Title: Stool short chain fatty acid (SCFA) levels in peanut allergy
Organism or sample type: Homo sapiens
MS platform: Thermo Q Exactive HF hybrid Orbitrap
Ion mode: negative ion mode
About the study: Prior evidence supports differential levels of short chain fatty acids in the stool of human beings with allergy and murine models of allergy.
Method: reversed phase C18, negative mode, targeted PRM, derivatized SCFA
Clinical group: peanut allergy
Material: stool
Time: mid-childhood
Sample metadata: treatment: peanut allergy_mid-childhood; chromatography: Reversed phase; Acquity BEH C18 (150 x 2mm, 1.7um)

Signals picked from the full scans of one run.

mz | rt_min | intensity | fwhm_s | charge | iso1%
278.971 | 7.51 | 6.7e3 | 52 | - | -
233.911 | 7.51 | 4.9e3 | 2 | - | -
162.838 | 7.52 | 2.4e4 | 62 | - | -
319.167 | 7.52 | 1.1e4 | 3 | - | -
286.084 | 7.53 | 1.2e4 | 3 | - | -
294.074 | 7.53 | 8.5e3 | 2 | - | -
438.875 | 7.53 | 6.3e3 | 11 | - | -
205.012 | 7.53 | 5.2e3 | 20 | - | -
401.883 | 7.53 | 5.0e3 | 7 | - | -
419.889 | 7.53 | 4.9e3 | 2 | - | -
286.913 | 7.54 | 8.3e3 | 46 | - | -
371.100 | 7.54 | 8.0e3 | 2 | - | -
180.812 | 7.54 | 7.7e3 | 14 | - | -
234.762 | 7.54 | 6.6e3 | 55 | - | -
391.889 | 7.54 | 5.5e3 | 8 | - | -
343.868 | 7.54 | 1.4e4 | 40 | - | -
237.898 | 7.54 | 6.1e3 | 11 | - | -
194.966 | 7.54 | 5.9e3 | 25 | - | -
335.922 | 7.54 | 5.7e3 | 2 | - | -
389.892 | 7.54 | 5.3e3 | 8 | - | -
165.931 | 7.54 | 5.0e3 | 4 | - | -
154.014 | 7.54 | 5.0e3 | 2 | - | -
363.876 | 7.54 | 5.0e3 | 2 | - | -
334.881 | 7.55 | 7.0e3 | 34 | - | -
482.878 | 7.55 | 5.7e3 | 4 | - | -
189.053 | 7.55 | 5.6e3 | 32 | - | -
272.945 | 7.55 | 5.4e3 | 10 | - | -
236.025 | 7.55 | 9.5e3 | 2 | - | -
174.914 | 7.56 | 2.3e4 | 6 | - | -
363.870 | 7.56 | 8.0e3 | 19 | - | -
333.924 | 7.56 | 7.3e3 | 2 | - | -
255.822 | 7.56 | 6.6e3 | 31 | - | -
222.886 | 7.56 | 6.0e3 | 13 | - | -
316.907 | 7.56 | 5.3e3 | 7 | - | -
231.871 | 7.56 | 5.1e3 | 2 | - | -
168.002 | 7.57 | 2.0e4 | 62 | - | -
196.025 | 7.57 | 2.0e4 | 4 | - | -
339.912 | 7.57 | 7.9e3 | 7 | - | -
219.863 | 7.57 | 6.3e3 | 27 | - | -
260.920 | 7.57 | 5.6e3 | 5 | - | -
152.925 | 7.57 | 5.8e3 | 8 | - | -
189.870 | 7.57 | 5.3e3 | 3 | - | -
174.997 | 7.58 | 2.1e4 | 4 | - | -
235.990 | 7.58 | 1.4e4 | 4 | - | -
181.016 | 7.58 | 9.5e3 | 3 | - | -
475.861 | 7.58 | 6.6e3 | 30 | - | -
327.907 | 7.58 | 6.5e3 | 2 | - | -
216.937 | 7.58 | 5.0e3 | 4 | - | -
364.189 | 7.58 | 6.1e3 | 3 | - | -
210.930 | 7.58 | 5.1e3 | 4 | - | -
395.909 | 7.59 | 1.5e4 | 68 | - | -
165.019 | 7.59 | 5.9e3 | 19 | - | -
323.910 | 7.60 | 5.0e3 | 9 | - | -
226.871 | 7.61 | 5.6e3 | 9 | - | -
174.914 | 7.62 | 2.2e4 | 3 | - | -
215.010 | 7.62 | 1.6e4 | 2 | - | -
235.862 | 7.62 | 1.6e4 | 3 | - | -
160.841 | 7.62 | 2.3e4 | 63 | - | -
245.161 | 7.62 | 8.4e3 | 54 | - | -
227.967 | 7.62 | 6.1e3 | 26 | - | -
200.919 | 7.62 | 5.7e3 | 17 | - | -
360.975 | 7.62 | 5.1e3 | 16 | - | -
439.102 | 7.62 | 5.0e3 | 2 | - | -
308.936 | 7.62 | 5.0e3 | 8 | - | -
240.045 | 7.62 | 8.6e3 | 4 | - | -
180.813 | 7.62 | 7.7e3 | 8 | - | -
155.071 | 7.62 | 5.9e3 | 55 | - | -
179.071 | 7.62 | 5.0e3 | 5 | - | -
187.861 | 7.63 | 6.0e3 | 22 | - | -
205.840 | 7.64 | 2.6e4 | 64 | - | -
339.911 | 7.64 | 1.0e4 | 8 | - | -
289.093 | 7.64 | 7.1e3 | 17 | - | -
168.905 | 7.64 | 6.6e3 | 6 | - | -
294.915 | 7.64 | 5.5e3 | 10 | - | -
369.922 | 7.64 | 5.1e3 | 9 | - | -
174.997 | 7.64 | 2.2e4 | 6 | - | -
182.988 | 7.64 | 1.9e4 | 48 | - | -
235.990 | 7.64 | 1.6e4 | 6 | - | -
282.954 | 7.64 | 9.9e3 | 38 | - | -
220.913 | 7.64 | 6.8e3 | 28 | - | -
199.899 | 7.65 | 1.2e4 | 21 | - | -
308.899 | 7.65 | 5.5e3 | 2 | - | -
284.955 | 7.65 | 5.1e3 | 3 | - | -
410.813 | 7.65 | 4.9e3 | 4 | - | -
482.813 | 7.66 | 5.2e3 | 6 | - | -
294.982 | 7.67 | 1.2e4 | 18 | - | -
179.034 | 7.67 | 8.5e3 | 35 | - | -
354.896 | 7.67 | 7.4e3 | 15 | - | -
168.905 | 7.67 | 5.5e3 | 2 | - | -
194.966 | 7.67 | 5.3e3 | 6 | - | -
249.905 | 7.67 | 5.0e3 | 7 | - | -
174.915 | 7.67 | 2.1e4 | 1 | - | -
305.861 | 7.67 | 6.0e3 | 24 | - | -
169.086 | 7.67 | 5.9e3 | 44 | - | -
363.889 | 7.67 | 5.6e3 | 8 | - | -
317.893 | 7.68 | 5.6e3 | 4 | - | -
181.016 | 7.68 | 1.1e4 | 6 | - | -
199.059 | 7.68 | 6.1e3 | 5 | - | -
270.949 | 7.68 | 5.3e3 | 7 | - | -
177.952 | 7.68 | 5.3e3 | 5 | - | -
389.893 | 7.68 | 5.1e3 | 15 | - | -
282.880 | 7.68 | 5.1e3 | 5 | - | -
463.897 | 7.69 | 6.3e3 | 13 | - | -
367.907 | 7.70 | 1.1e4 | 65 | - | -
294.986 | 7.70 | 7.3e3 | 16 | - | -
289.891 | 7.70 | 5.6e3 | 9 | - | -
310.858 | 7.70 | 5.4e3 | 25 | - | -
237.956 | 7.70 | 5.1e3 | 13 | - | -
438.875 | 7.70 | 5.1e3 | 27 | - | -
368.890 | 7.70 | 2.4e4 | 65 | - | -
168.905 | 7.70 | 6.7e3 | 2 | - | -
318.953 | 7.71 | 5.1e3 | 30 | - | -
174.914 | 7.71 | 2.2e4 | 3 | - | -
235.861 | 7.71 | 1.5e4 | 5 | - | -
230.986 | 7.71 | 7.2e3 | 30 | - | -
363.877 | 7.71 | 6.9e3 | 10 | - | -
163.039 | 7.71 | 6.3e3 | 15 | - | -
336.859 | 7.71 | 5.0e3 | 2 | - | -
168.905 | 7.72 | 6.6e3 | 3 | - | -
223.028 | 7.72 | 5.2e3 | 2 | - | -
355.894 | 7.73 | 5.8e3 | 10 | - | -
287.045 | 7.73 | 1.1e4 | 3 | - | -
410.813 | 7.73 | 5.5e3 | 5 | - | -
207.984 | 7.74 | 6.9e3 | 16 | - | -
420.215 | 7.74 | 5.5e3 | 1 | - | -
423.844 | 7.74 | 5.4e3 | 3 | - | -
174.997 | 7.74 | 2.3e4 | 3 | - | -
228.994 | 7.74 | 1.8e4 | 44 | - | -
235.991 | 7.74 | 1.7e4 | 3 | - | -
181.016 | 7.74 | 1.1e4 | 3 | - | -
185.968 | 7.74 | 1.1e4 | 3 | - | -
283.069 | 7.74 | 8.1e3 | 4 | - | -
189.017 | 7.74 | 7.3e3 | 61 | - | -
315.182 | 7.74 | 6.5e3 | 2 | - | -
241.039 | 7.74 | 5.9e3 | 3 | - | -
360.975 | 7.74 | 5.5e3 | 10 | - | -
237.908 | 7.74 | 5.2e3 | 3 | - | -
361.188 | 7.74 | 5.2e3 | 2 | - | -
240.903 | 7.74 | 5.0e3 | 10 | - | -
180.812 | 7.75 | 8.7e3 | 8 | - | -
231.956 | 7.75 | 6.6e3 | 8 | - | -
183.913 | 7.75 | 6.6e3 | 30 | - | -
289.891 | 7.75 | 6.2e3 | 1 | - | -
456.880 | 7.75 | 5.8e3 | 5 | - | -
391.889 | 7.75 | 5.6e3 | 21 | - | -
154.014 | 7.75 | 5.4e3 | 4 | - | -
263.890 | 7.76 | 7.7e3 | 27 | - | -
323.939 | 7.76 | 5.3e3 | 11 | - | -
207.837 | 7.77 | 2.4e4 | 64 | - | -
174.914 | 7.77 | 2.3e4 | 3 | - | -
155.873 | 7.77 | 7.1e3 | 43 | - | -
193.050 | 7.77 | 6.7e3 | 22 | - | -
199.002 | 7.77 | 6.1e3 | 13 | - | -
197.890 | 7.77 | 6.0e3 | 41 | - | -
165.931 | 7.77 | 5.7e3 | 21 | - | -
212.984 | 7.77 | 5.7e3 | 2 | - | -
323.910 | 7.77 | 5.6e3 | 9 | - | -
283.930 | 7.77 | 5.2e3 | 8 | - | -
403.127 | 7.77 | 5.0e3 | 2 | - | -
392.781 | 7.77 | 5.3e3 | 12 | - | -
339.912 | 7.77 | 9.4e3 | 3 | - | -
316.907 | 7.77 | 5.2e3 | 4 | - | -
222.886 | 7.77 | 5.0e3 | 10 | - | -
174.915 | 7.78 | 1.8e4 | 3 | - | -
235.863 | 7.78 | 1.2e4 | 3 | - | -
345.865 | 7.78 | 5.4e3 | 4 | - | -
288.915 | 7.78 | 5.4e3 | 19 | - | -
267.848 | 7.79 | 9.4e3 | 21 | - | -
482.812 | 7.79 | 6.4e3 | 6 | - | -
421.843 | 7.79 | 6.1e3 | 28 | - | -
296.891 | 7.79 | 5.2e3 | 17 | - | -
235.991 | 7.79 | 1.6e4 | 3 | - | -
200.998 | 7.79 | 1.3e4 | 63 | - | -
181.016 | 7.79 | 1.1e4 | 3 | - | -
180.813 | 7.79 | 6.8e3 | 2 | - | -
407.122 | 7.79 | 6.6e3 | 2 | - | -
187.861 | 7.79 | 6.2e3 | 15 | - | -
325.907 | 7.79 | 5.8e3 | 37 | - | -
174.997 | 7.80 | 2.3e4 | 3 | - | -
420.908 | 7.80 | 1.2e4 | 8 | - | -
423.844 | 7.80 | 6.5e3 | 4 | - | -
162.982 | 7.80 | 6.4e3 | 29 | - | -
172.957 | 7.80 | 9.2e3 | 54 | - | -
376.904 | 7.80 | 6.4e3 | 31 | - | -
151.039 | 7.80 | 6.0e3 | 15 | - | -
226.901 | 7.80 | 5.5e3 | 12 | - | -
189.113 | 7.80 | 9.4e3 | 22 | - | -
400.910 | 7.80 | 5.1e3 | 14 | - | -
186.934 | 7.81 | 5.5e3 | 6 | - | -
218.963 | 7.81 | 1.5e4 | 69 | - | -
237.898 | 7.81 | 5.3e3 | 7 | - | -
219.000 | 7.81 | 5.0e3 | 15 | - | -
213.113 | 7.81 | 4.9e3 | 2 | - | -
302.183 | 7.82 | 8.0e3 | 3 | - | -
317.893 | 7.82 | 5.0e3 | 3 | - | -
171.102 | 7.82 | 1.8e4 | 30 | - | -
265.851 | 7.82 | 1.3e4 | 64 | - | -
284.072 | 7.82 | 6.1e3 | 3 | - | -
237.908 | 7.82 | 5.5e3 | 4 | - | -
180.813 | 7.83 | 6.3e3 | 4 | - | -
